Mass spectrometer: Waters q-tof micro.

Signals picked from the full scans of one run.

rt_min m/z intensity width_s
7.70 835.749 7.0e3 3
7.70 577.517 4.3e3 8
7.70 549.491 1.9e3 3
7.70 850.778 1.5e3 5
7.70 910.782 1.4e3 2
7.71 815.651 5.9e3 4
7.71 972.804 3.2e3 3
7.71 997.821 1.5e3 1
7.71 816.654 2.9e3 4
7.71 936.811 1.9e3 3
7.71 925.796 1.6e3 2
7.71 832.739 1.5e3 2
7.71 809.735 3.4e3 3
7.71 1000.833 2.9e3 3
7.71 915.808 1.5e3 1
7.72 603.535 6.1e3 8
7.72 601.519 3.4e3 5
7.72 858.754 2.1e3 5
7.72 789.639 3.1e3 3
7.72 974.815 7.5e3 5
7.72 887.780 7.0e3 7
7.72 789.629 2.1e3 2
7.73 664.603 2.1e3 2
7.73 843.668 1.8e3 6
7.73 973.821 1.3e3 2
7.73 970.818 8.3e3 2
7.73 867.683 7.4e3 6
7.73 996.835 5.7e3 3
7.73 979.772 2.3e3 2
7.73 669.553 2.0e3 2
7.74 901.750 2.6e3 2
7.74 941.813 1.5e3 1
7.74 876.772 1.5e3 1
7.75 841.668 6.8e3 6
7.75 975.819 5.0e3 7
7.75 910.783 4.5e3 4
7.75 936.800 1.9e3 3
7.75 915.743 1.8e3 2
7.75 956.795 1.6e3 4
7.75 901.802 3.4e3 2
